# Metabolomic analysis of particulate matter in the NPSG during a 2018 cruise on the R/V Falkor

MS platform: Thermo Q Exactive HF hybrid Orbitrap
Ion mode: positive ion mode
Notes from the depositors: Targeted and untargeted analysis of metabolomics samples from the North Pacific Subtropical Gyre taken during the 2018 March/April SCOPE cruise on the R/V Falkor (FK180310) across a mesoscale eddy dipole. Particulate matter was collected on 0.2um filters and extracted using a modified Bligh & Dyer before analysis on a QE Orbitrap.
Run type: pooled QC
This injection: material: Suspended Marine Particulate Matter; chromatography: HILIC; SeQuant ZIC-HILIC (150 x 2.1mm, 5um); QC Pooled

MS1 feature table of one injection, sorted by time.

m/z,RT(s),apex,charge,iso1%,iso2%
426.851,1255,1.7e5,-,-,-
84.964,1255,1.5e5,-,-,-
420.883,1256,9.7e4,-,-,-
294.952,1257,2.3e5,-,-,-
610.802,1257,1.5e5,-,-,-
488.832,1258,1.5e5,-,-,-
478.341,1258,1.5e5,-,-,-
360.897,1258,1.2e5,-,-,-
84.056,1258,9.8e4,-,-,-
773.756,1258,1.3e5,-,-,-
537.875,1258,1.2e5,-,-,-
608.794,1259,1.4e5,-,-,-
102.022,1259,1.0e5,-,-,-
382.867,1260,1.8e5,-,-,-
111.040,1260,1.7e5,-,-,-
149.117,1260,1.5e5,-,-,-
228.941,1260,1.3e5,-,-,-
790.823,1260,1.3e5,-,-,-
505.838,1260,1.1e5,-,-,-
109.065,1260,8.5e4,-,-,-
211.094,1260,7.6e4,-,-,-
129.062,1261,2.0e5,-,-,-
210.943,1261,8.8e4,-,-,-
202.180,1261,6.9e4,-,-,-
253.917,1262,8.3e4,-,-,-
98.991,1262,7.0e4,-,-,-
514.834,1263,1.1e5,-,-,-
352.876,1264,1.3e5,-,-,-
613.838,1265,1.6e5,-,-,-
863.815,1265,1.2e5,-,-,-
128.817,1265,1.5e5,-,-,-
70.066,1265,1.2e5,-,-,-
562.329,1265,1.2e5,-,-,-
209.942,1265,1.1e5,-,-,-
61.975,1265,1.0e5,-,-,-
84.056,1266,1.1e5,-,-,-
638.778,1267,1.8e5,-,-,-
73.532,1268,2.3e5,-,-,-
822.746,1268,1.4e5,-,-,-
615.311,1268,1.1e5,-,-,-
